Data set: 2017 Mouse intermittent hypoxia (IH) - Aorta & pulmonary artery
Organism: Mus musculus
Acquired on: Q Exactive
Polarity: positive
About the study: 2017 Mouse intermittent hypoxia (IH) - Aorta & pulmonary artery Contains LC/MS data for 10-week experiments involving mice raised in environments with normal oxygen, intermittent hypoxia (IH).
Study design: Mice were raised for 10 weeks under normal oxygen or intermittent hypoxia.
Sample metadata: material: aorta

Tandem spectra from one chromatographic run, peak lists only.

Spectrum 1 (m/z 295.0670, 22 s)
m/z 104.1073 (rel. 2.8), 120.9666 (rel. 2.7), 124.9381 (rel. 2.6), 136.0765 (rel. 2.1), 142.9487 (rel. 28.3), 159.0281 (rel. 100.0), 160.0314 (rel. 6.2), 164.9305 (rel. 11.6), 169.9863 (rel. 8.4), 196.8789 (rel. 2.8)

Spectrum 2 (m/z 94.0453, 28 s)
m/z 57.0578 (rel. 2.4), 62.0243 (rel. 3.4), 67.0547 (rel. 2.8), 71.0295 (rel. 100.0), 71.0733 (rel. 3.7), 72.0282 (rel. 15.6), 80.0347 (rel. 23.1), 81.0334 (rel. 4.7)

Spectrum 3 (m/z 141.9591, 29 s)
m/z 56.9653 (rel. 9.7), 70.0129 (rel. 14.5), 79.0181 (rel. 100.0), 84.9598 (rel. 20.3), 88.0233 (rel. 48.1), 102.9704 (rel. 4.7), 103.0543 (rel. 2.2), 120.0240 (rel. 2.4)

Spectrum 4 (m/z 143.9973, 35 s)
m/z 56.9653 (rel. 13.0), 70.0130 (rel. 14.0), 79.0181 (rel. 100.0), 81.0145 (rel. 4.8), 84.9599 (rel. 32.2), 88.0233 (rel. 50.3), 102.9705 (rel. 6.2), 120.9813 (rel. 2.8), 121.9665 (rel. 3.1), 122.0196 (rel. 9.5)

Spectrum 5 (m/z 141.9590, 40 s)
m/z 56.9653 (rel. 8.4), 70.0129 (rel. 15.4), 79.0181 (rel. 100.0), 84.9599 (rel. 7.8), 88.0233 (rel. 47.5), 120.0239 (rel. 2.8)

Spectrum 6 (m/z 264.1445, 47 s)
m/z 84.9599 (rel. 12.9), 122.0717 (rel. 64.3), 135.0034 (rel. 16.4), 144.0483 (rel. 14.5), 154.9419 (rel. 42.8), 172.9528 (rel. 100.0), 190.9637 (rel. 47.4), 195.9690 (rel. 51.3), 199.9907 (rel. 10.7), 213.9796 (rel. 13.9)

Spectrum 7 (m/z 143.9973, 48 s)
m/z 56.9653 (rel. 13.6), 70.0129 (rel. 14.3), 79.0181 (rel. 100.0), 81.0145 (rel. 4.8), 84.9599 (rel. 65.9), 88.0233 (rel. 53.2), 102.9705 (rel. 14.7), 120.9812 (rel. 6.3), 121.9665 (rel. 4.7), 122.0196 (rel. 13.2)

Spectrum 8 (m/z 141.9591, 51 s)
m/z 56.9653 (rel. 8.8), 70.0129 (rel. 15.0), 79.0181 (rel. 100.0), 84.9599 (rel. 10.2), 88.0233 (rel. 47.9), 102.9705 (rel. 2.2), 120.0240 (rel. 2.9)

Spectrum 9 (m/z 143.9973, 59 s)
m/z 56.9653 (rel. 13.8), 70.0129 (rel. 14.3), 79.0181 (rel. 100.0), 81.0145 (rel. 5.0), 84.9599 (rel. 46.6), 88.0233 (rel. 49.9), 102.9705 (rel. 9.9), 120.9812 (rel. 4.4), 121.9665 (rel. 3.7), 122.0196 (rel. 12.0)

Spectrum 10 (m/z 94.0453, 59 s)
m/z 60.0220 (rel. 2.1), 62.0242 (rel. 2.0), 67.0546 (rel. 5.3), 71.0294 (rel. 100.0), 72.0282 (rel. 16.7), 80.0346 (rel. 24.9), 81.0334 (rel. 4.7)

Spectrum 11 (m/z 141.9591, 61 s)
m/z 56.9653 (rel. 8.8), 70.0130 (rel. 16.0), 79.0181 (rel. 100.0), 84.9599 (rel. 6.7), 88.0233 (rel. 44.8), 120.0240 (rel. 2.4)

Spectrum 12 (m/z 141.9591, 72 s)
m/z 56.9653 (rel. 8.5), 70.0130 (rel. 16.0), 72.0811 (rel. 2.8), 79.0181 (rel. 100.0), 84.9599 (rel. 7.2), 88.0233 (rel. 44.1), 120.0240 (rel. 2.7)

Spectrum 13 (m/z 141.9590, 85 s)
m/z 56.9653 (rel. 8.6), 70.0129 (rel. 15.9), 79.0181 (rel. 100.0), 84.9599 (rel. 4.3), 88.0233 (rel. 41.2), 120.0240 (rel. 2.1)

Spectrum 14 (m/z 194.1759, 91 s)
m/z 58.0656 (rel. 26.5), 72.9374 (rel. 14.7), 111.9688 (rel. 7.3), 113.9641 (rel. 100.0), 125.9647 (rel. 5.9), 131.9748 (rel. 45.2), 135.0446 (rel. 86.8), 136.0481 (rel. 8.2), 149.9619 (rel. 7.1), 172.9780 (rel. 7.4)

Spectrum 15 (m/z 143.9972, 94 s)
m/z 56.9653 (rel. 13.1), 70.0129 (rel. 16.3), 79.0181 (rel. 100.0), 81.0145 (rel. 5.0), 84.9599 (rel. 18.2), 88.0233 (rel. 46.5), 90.0197 (rel. 2.2), 102.9704 (rel. 3.7), 121.9665 (rel. 3.1), 122.0196 (rel. 7.3)

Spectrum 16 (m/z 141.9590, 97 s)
m/z 56.9653 (rel. 8.2), 70.0129 (rel. 17.2), 79.0181 (rel. 100.0), 84.9598 (rel. 2.7), 88.0233 (rel. 38.5)

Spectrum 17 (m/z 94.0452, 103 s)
m/z 54.0343 (rel. 3.0), 62.0243 (rel. 3.2), 67.0546 (rel. 4.4), 71.0295 (rel. 100.0), 72.0282 (rel. 14.1), 80.0347 (rel. 24.7), 81.0334 (rel. 5.4)

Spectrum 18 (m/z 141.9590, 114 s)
m/z 56.9653 (rel. 8.4), 70.0129 (rel. 18.2), 79.0181 (rel. 100.0), 88.0233 (rel. 35.0)

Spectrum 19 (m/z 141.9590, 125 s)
m/z 56.9653 (rel. 8.1), 70.0129 (rel. 17.3), 79.0181 (rel. 100.0), 88.0232 (rel. 34.0), 102.0340 (rel. 2.3)

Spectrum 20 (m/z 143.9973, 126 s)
m/z 56.9653 (rel. 14.0), 70.0129 (rel. 14.9), 79.0181 (rel. 100.0), 81.0145 (rel. 4.6), 84.9599 (rel. 4.1), 88.0233 (rel. 46.3), 90.0197 (rel. 2.0), 91.0276 (rel. 2.1), 121.9665 (rel. 2.8), 122.0196 (rel. 5.0)

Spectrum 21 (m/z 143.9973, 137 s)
m/z 56.9653 (rel. 13.0), 70.0130 (rel. 14.1), 79.0181 (rel. 100.0), 81.0145 (rel. 5.1), 84.9599 (rel. 3.4), 88.0233 (rel. 49.5), 90.0197 (rel. 2.4), 91.0276 (rel. 2.5), 121.9666 (rel. 2.7), 122.0196 (rel. 5.0)

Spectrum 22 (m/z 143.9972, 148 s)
m/z 56.9653 (rel. 13.2), 70.0129 (rel. 14.8), 79.0181 (rel. 100.0), 81.0145 (rel. 5.0), 84.9598 (rel. 2.7), 88.0232 (rel. 50.1), 91.0275 (rel. 2.4), 102.0340 (rel. 2.6), 121.9665 (rel. 2.5), 122.0196 (rel. 4.4)

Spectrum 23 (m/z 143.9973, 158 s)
m/z 56.9653 (rel. 13.0), 70.0129 (rel. 15.1), 79.0181 (rel. 100.0), 81.0145 (rel. 4.2), 84.9598 (rel. 2.1), 88.0233 (rel. 46.7), 90.0197 (rel. 2.2), 91.0276 (rel. 2.4), 102.0340 (rel. 2.2), 122.0196 (rel. 3.6)

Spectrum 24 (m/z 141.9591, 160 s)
m/z 56.9653 (rel. 9.0), 70.0129 (rel. 17.1), 79.0181 (rel. 100.0), 88.0233 (rel. 39.5), 102.0340 (rel. 2.8)

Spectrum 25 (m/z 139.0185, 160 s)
m/z 56.9653 (rel. 100.0), 72.9375 (rel. 3.8), 74.0968 (rel. 33.4), 97.9916 (rel. 7.5), 98.9844 (rel. 33.3), 99.0554 (rel. 3.7), 113.9641 (rel. 4.8), 116.9665 (rel. 6.6), 116.9723 (rel. 6.6), 121.0401 (rel. 4.8)

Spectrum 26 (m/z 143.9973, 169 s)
m/z 56.9653 (rel. 14.3), 70.0129 (rel. 16.4), 79.0181 (rel. 100.0), 81.0145 (rel. 4.7), 88.0233 (rel. 45.2), 90.0197 (rel. 2.3), 91.0275 (rel. 2.7), 102.0340 (rel. 2.9), 121.9665 (rel. 2.2), 122.0196 (rel. 4.0)

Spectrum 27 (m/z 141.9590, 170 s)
m/z 56.9653 (rel. 9.2), 70.0129 (rel. 17.8), 79.0181 (rel. 100.0), 88.0232 (rel. 38.6), 102.0340 (rel. 3.5)

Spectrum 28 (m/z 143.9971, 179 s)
m/z 56.9653 (rel. 13.0), 70.0130 (rel. 15.2), 79.0181 (rel. 100.0), 81.0145 (rel. 5.2), 88.0233 (rel. 44.6), 90.0197 (rel. 2.3), 91.0276 (rel. 2.8), 102.0340 (rel. 2.6), 121.9665 (rel. 2.1), 122.0196 (rel. 3.6)

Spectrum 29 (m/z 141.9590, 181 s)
m/z 56.9653 (rel. 9.4), 70.0129 (rel. 17.8), 79.0181 (rel. 100.0), 88.0232 (rel. 35.9), 102.0340 (rel. 3.5)

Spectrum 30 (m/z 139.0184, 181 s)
m/z 56.9653 (rel. 100.0), 72.9375 (rel. 3.7), 74.0968 (rel. 39.3), 97.9915 (rel. 6.9), 98.9843 (rel. 26.8), 99.0554 (rel. 4.4), 113.9640 (rel. 3.4), 116.9666 (rel. 4.3), 116.9722 (rel. 6.4), 121.0400 (rel. 5.6)

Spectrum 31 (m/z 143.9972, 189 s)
m/z 56.9653 (rel. 15.1), 70.0129 (rel. 16.6), 79.0181 (rel. 100.0), 81.0145 (rel. 5.2), 88.0233 (rel. 45.2), 90.0197 (rel. 2.3), 91.0276 (rel. 2.3), 102.0340 (rel. 3.5), 121.9665 (rel. 2.2), 122.0196 (rel. 3.7)

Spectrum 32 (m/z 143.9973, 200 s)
m/z 56.9653 (rel. 13.7), 70.0129 (rel. 15.9), 79.0181 (rel. 100.0), 81.0145 (rel. 4.6), 88.0233 (rel. 41.9), 91.0276 (rel. 2.4), 102.0340 (rel. 4.2), 121.9665 (rel. 2.8), 122.0196 (rel. 3.4)

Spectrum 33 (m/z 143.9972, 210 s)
m/z 56.9653 (rel. 13.6), 70.0130 (rel. 15.7), 79.0181 (rel. 100.0), 81.0145 (rel. 4.8), 88.0233 (rel. 45.0), 90.0197 (rel. 2.4), 91.0275 (rel. 2.9), 102.0340 (rel. 4.3), 121.9665 (rel. 2.4), 122.0196 (rel. 3.1)

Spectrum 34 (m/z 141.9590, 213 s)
m/z 56.9653 (rel. 10.1), 70.0129 (rel. 18.9), 79.0181 (rel. 100.0), 88.0233 (rel. 33.7), 102.0340 (rel. 4.5)

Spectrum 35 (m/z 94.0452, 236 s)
m/z 53.0392 (rel. 2.1), 53.9980 (rel. 51.8), 54.0344 (rel. 100.0), 67.0295 (rel. 2.4), 67.0546 (rel. 3.9), 68.0498 (rel. 2.7), 71.0294 (rel. 81.1), 72.0282 (rel. 2.8), 80.0346 (rel. 16.7)

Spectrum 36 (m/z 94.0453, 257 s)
m/z 53.0392 (rel. 3.4), 53.9981 (rel. 49.8), 54.0345 (rel. 100.0), 67.0296 (rel. 2.6), 67.0547 (rel. 3.7), 71.0295 (rel. 51.8), 72.0283 (rel. 10.9), 80.0347 (rel. 13.9)

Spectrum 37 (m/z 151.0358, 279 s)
m/z 87.0042 (rel. 88.4), 88.0044 (rel. 100.0), 89.0021 (rel. 18.4), 97.0098 (rel. 52.1), 100.0141 (rel. 16.8), 110.0203 (rel. 28.4), 111.0205 (rel. 84.0), 113.9640 (rel. 31.6), 115.9644 (rel. 21.2), 131.9748 (rel. 17.2)

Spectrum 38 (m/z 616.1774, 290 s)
m/z 498.1504 (rel. 16.2), 499.1540 (rel. 6.1), 557.1638 (rel. 51.6), 558.1670 (rel. 21.3), 559.1691 (rel. 2.6), 616.1774 (rel. 100.0)

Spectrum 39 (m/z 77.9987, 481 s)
m/z 56.9653 (rel. 9.8), 60.0449 (rel. 100.0), 61.0111 (rel. 10.1), 61.0401 (rel. 13.4), 63.9982 (rel. 17.6), 72.2225 (rel. 2.4)

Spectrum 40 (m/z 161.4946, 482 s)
m/z 72.9375 (rel. 41.0), 84.9599 (rel. 100.0), 90.9478 (rel. 23.4), 113.9641 (rel. 62.5), 114.9566 (rel. 27.1), 114.9644 (rel. 28.6), 114.9675 (rel. 24.1), 116.9723 (rel. 40.8), 131.9748 (rel. 31.5), 139.9828 (rel. 32.6)

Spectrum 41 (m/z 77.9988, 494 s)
m/z 55.4180 (rel. 2.1), 56.9653 (rel. 63.8), 59.0326 (rel. 3.2), 60.0449 (rel. 100.0), 61.0112 (rel. 12.6), 61.0402 (rel. 21.6), 62.4209 (rel. 2.2), 63.9982 (rel. 31.1), 64.8440 (rel. 2.1), 67.5103 (rel. 12.0)

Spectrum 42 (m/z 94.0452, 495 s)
m/z 53.0392 (rel. 4.4), 62.0242 (rel. 4.6), 67.0547 (rel. 8.2), 68.0499 (rel. 2.2), 71.0295 (rel. 100.0), 72.0282 (rel. 19.6), 80.0346 (rel. 23.0), 81.0334 (rel. 4.6), 87.0042 (rel. 2.0)

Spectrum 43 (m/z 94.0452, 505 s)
m/z 56.9653 (rel. 3.8), 62.0243 (rel. 2.1), 67.0547 (rel. 13.6), 68.0499 (rel. 2.2), 71.0295 (rel. 100.0), 72.0282 (rel. 15.4), 80.0346 (rel. 24.4), 81.0334 (rel. 3.6)

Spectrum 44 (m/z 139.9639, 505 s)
m/z 56.9427 (rel. 16.8), 70.0129 (rel. 11.5), 72.9375 (rel. 35.4), 79.0181 (rel. 100.0), 84.9599 (rel. 61.7), 88.0233 (rel. 66.0), 90.9478 (rel. 12.9), 113.9641 (rel. 44.4), 118.9677 (rel. 12.3), 131.9748 (rel. 13.2)

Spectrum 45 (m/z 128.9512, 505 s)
m/z 70.9421 (rel. 2.3), 77.9990 (rel. 8.0), 84.0446 (rel. 2.6), 86.0066 (rel. 6.3), 87.0042 (rel. 100.0), 96.0094 (rel. 8.3), 111.9686 (rel. 4.1), 113.9640 (rel. 31.3)

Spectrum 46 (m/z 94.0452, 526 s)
m/z 53.0392 (rel. 3.1), 67.0547 (rel. 7.0), 68.0499 (rel. 3.2), 71.0295 (rel. 100.0), 72.0283 (rel. 16.6), 80.0347 (rel. 25.1)

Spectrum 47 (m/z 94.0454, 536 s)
m/z 53.0391 (rel. 3.1), 62.0242 (rel. 2.8), 67.0547 (rel. 6.9), 71.0295 (rel. 100.0), 72.0283 (rel. 14.5), 80.0347 (rel. 24.4), 81.0334 (rel. 3.9)

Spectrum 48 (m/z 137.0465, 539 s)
m/z 56.9654 (rel. 100.0), 72.9375 (rel. 9.8), 74.0968 (rel. 14.9), 80.9454 (rel. 7.1), 97.9916 (rel. 6.0), 98.9844 (rel. 6.1), 113.9641 (rel. 10.2), 116.9667 (rel. 46.0), 116.9723 (rel. 25.2), 131.9749 (rel. 4.9)
